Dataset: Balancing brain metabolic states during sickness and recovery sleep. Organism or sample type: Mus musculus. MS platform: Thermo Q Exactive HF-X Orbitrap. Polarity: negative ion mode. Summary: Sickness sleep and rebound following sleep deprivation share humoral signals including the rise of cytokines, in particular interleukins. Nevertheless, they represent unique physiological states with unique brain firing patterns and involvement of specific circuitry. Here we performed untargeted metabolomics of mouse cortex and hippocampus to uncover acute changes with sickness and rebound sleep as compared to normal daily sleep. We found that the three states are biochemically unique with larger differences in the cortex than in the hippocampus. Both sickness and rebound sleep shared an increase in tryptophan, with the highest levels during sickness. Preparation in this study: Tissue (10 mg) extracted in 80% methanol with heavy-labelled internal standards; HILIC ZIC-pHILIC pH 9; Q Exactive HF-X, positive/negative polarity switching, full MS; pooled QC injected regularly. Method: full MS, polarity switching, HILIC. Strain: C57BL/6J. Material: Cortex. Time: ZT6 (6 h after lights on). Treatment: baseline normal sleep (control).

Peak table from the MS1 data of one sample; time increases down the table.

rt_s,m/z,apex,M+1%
1342,151.0400,6.9e5,-
1343,93.0345,3.9e6,-
1343,135.9450,7.4e5,-
1344,166.0542,4.4e6,-
1346,121.0294,4.3e6,-
1346,87.0451,3.7e6,-
1346,138.0196,3.6e6,-
1346,143.1076,3.5e6,-
1346,96.9695,1.5e6,-
1346,84.0090,1.5e6,-
1347,106.0410,3.2e6,-
1352,112.9855,9.3e5,-
1353,101.0607,4.3e6,-
1353,166.9936,1.2e6,-
1354,106.0410,3.9e6,6
1354,96.9696,1.4e6,-
1354,83.0251,1.1e6,-
1354,91.0300,5.5e5,-
1354,82.0410,4.5e5,-
1354,136.0515,3.5e5,-
1354,145.0519,2.8e5,-
1357,101.0607,4.2e6,-
1357,73.0295,2.2e6,-
1358,166.9936,1.3e6,-
1359,93.0345,4.0e6,-
1359,84.0090,1.2e6,5
1359,132.0566,2.8e5,-
1360,89.0244,1.2e6,-
1360,107.0362,4.9e5,-
1361,121.0294,4.1e6,-
1361,171.1390,1.7e6,-
1361,85.0295,7.8e5,-
1361,151.0400,6.8e5,-
1361,158.1266,4.8e5,-
1362,87.0451,3.5e6,-
1363,138.0196,3.4e6,-
1365,85.0295,8.0e5,-
1367,84.0090,1.2e6,-
1368,283.2642,2.2e6,-
1368,109.0406,6.3e5,-
1369,101.0607,4.4e6,-
1369,138.0196,3.6e6,-
1369,255.2329,3.0e6,-
1370,75.0087,3.8e5,-
1371,121.0294,4.3e6,-
1373,101.0607,4.2e6,-
1374,151.0399,6.4e5,-
1375,87.0451,3.5e6,-
1378,106.0410,3.6e6,7
1379,73.0295,2.1e6,-
1379,174.0407,1.4e6,-
1379,109.0406,9.8e5,-
1379,112.9855,8.8e5,-
1379,132.0566,5.3e5,-
1381,121.0294,4.2e6,-
1381,138.0196,3.6e6,-
1381,107.0362,7.4e5,-
1381,91.0301,5.9e5,-
1381,145.0519,3.2e5,-
1381,130.0409,2.8e5,-
1383,93.0346,3.9e6,-
1385,87.0451,3.5e6,-
1385,138.0196,3.5e6,-
1385,128.0352,2.1e6,-
1386,143.1076,3.3e6,-
1386,255.2329,3.0e6,-
1386,96.9696,1.5e6,-
1386,166.9936,1.3e6,-
1389,107.0362,1.1e6,-
1389,121.0518,4.2e5,-
1389,136.0515,3.7e5,-
1389,134.0359,3.2e5,-
1389,122.0359,2.8e5,-
1391,132.0566,6.1e5,-
1391,120.0566,3.6e5,-
1391,148.0516,3.5e5,-
1391,145.0519,3.4e5,-
1391,133.0518,3.2e5,-
1391,105.0457,2.8e5,-
1392,121.0294,4.4e6,-
1392,93.0345,4.3e6,-
1392,87.0451,3.8e6,-
1392,138.0196,3.8e6,-
1392,143.1076,3.5e6,-
1392,255.2329,3.0e6,-
1392,129.0920,2.5e6,-
1392,73.0295,2.4e6,-
1392,283.2642,2.2e6,-
1392,171.1390,1.7e6,-
1392,101.0243,5.7e5,-
1399,101.0607,4.4e6,-
1399,93.0345,3.9e6,-
1399,166.9936,1.3e6,-
1407,121.0294,4.2e6,-
1407,87.0451,3.6e6,-
1409,106.0410,3.3e6,-
1409,107.0362,9.5e5,-
1409,132.0566,6.3e5,-
1409,163.0624,4.5e5,-
1409,148.0516,3.6e5,-
1409,145.0519,3.0e5,-
1409,133.0519,2.9e5,-
1410,121.0294,4.1e6,-
1412,115.0764,4.4e6,-
1412,93.0345,3.6e6,-
1413,121.0294,4.3e6,-
1413,255.2329,3.0e6,-
1413,283.2641,2.0e6,-
1413,101.0243,5.8e5,-
1414,93.0345,4.0e6,-
1414,143.1076,3.2e6,-
1416,73.0295,2.2e6,-
1416,151.0400,7.1e5,-
1417,87.0451,3.6e6,-
1420,115.0400,9.2e5,-
1421,73.0295,2.2e6,-
1421,89.0244,1.5e6,-
1421,166.9936,1.2e6,-
1421,84.0090,1.2e6,-
1424,93.0345,3.8e6,-
1424,89.0244,1.5e6,-
1424,96.9696,1.4e6,-
1425,101.0607,4.4e6,-
1425,143.1076,3.3e6,-
1425,109.0406,1.1e6,5
1425,107.0362,6.7e5,-
1425,91.0301,6.1e5,-
1425,132.0566,5.9e5,-
1425,145.0519,3.9e5,-
1425,120.0566,3.6e5,-
1425,136.0515,3.1e5,-
1425,105.0457,3.1e5,-
1425,110.0359,3.0e5,-
1425,130.0409,2.9e5,-
1425,107.0443,2.9e5,-
1425,133.0519,2.8e5,-
1426,163.0624,2.8e5,-
1428,157.0869,3.4e5,-
1430,123.0215,3.7e5,-
1430,121.0518,2.7e5,-
1433,121.0294,4.3e6,-
1433,87.0451,3.7e6,-
1433,73.0295,2.3e6,-
1433,96.9695,1.4e6,-
1433,76.9700,3.5e5,-
1434,93.0345,3.9e6,-
1434,138.0196,3.6e6,-
1434,129.0920,2.6e6,-
1434,166.9936,1.2e6,-
1438,112.9855,1.2e6,-
1438,123.0215,4.1e5,-
1439,105.0556,3.9e5,-
1441,135.9450,6.9e5,-
1442,151.0399,6.6e5,-
1444,121.0294,4.2e6,-
1444,96.9696,1.4e6,-
1444,166.9936,1.2e6,-
1444,123.0215,4.2e5,-
1446,283.2641,2.2e6,-
1448,115.0400,9.5e5,-
1451,87.0451,3.7e6,-
1451,255.2329,3.2e6,-
1451,129.0920,2.5e6,-
1452,143.1076,3.4e6,-
1453,107.0362,1.7e6,-
1453,132.0566,7.9e5,-
1453,163.0625,7.4e5,-
1453,121.0518,6.4e5,-
1453,145.0518,5.1e5,-
1453,136.0515,5.0e5,-
1453,148.0515,4.6e5,-
1453,105.0556,4.3e5,-
1453,134.0359,3.9e5,-
1453,122.0358,3.7e5,-
1453,150.0671,2.7e5,-
1457,121.0294,4.3e6,-
1457,93.0345,3.8e6,-
1457,138.0196,3.6e6,-
1457,73.0295,2.2e6,-
1459,255.2329,3.3e6,-
1459,123.0215,4.7e5,-
1460,84.0090,1.3e6,-
1460,109.0406,1.1e6,6
1460,120.0566,3.9e5,-
1460,130.0409,2.8e5,-
1461,87.0451,3.7e6,-
1461,112.9855,9.5e5,3
1462,143.1076,3.3e6,-
1462,283.2641,2.1e6,-
1462,166.9936,1.2e6,-
1462,101.0243,5.8e5,-
1463,133.0519,3.1e5,-
1465,73.0295,2.2e6,-
1467,255.2329,3.3e6,-
1467,129.0920,2.5e6,-
1467,84.0090,1.2e6,-
1468,87.0451,3.7e6,-
1468,112.9855,9.6e5,-
1468,151.0399,7.0e5,-
1468,152.0352,5.5e5,-
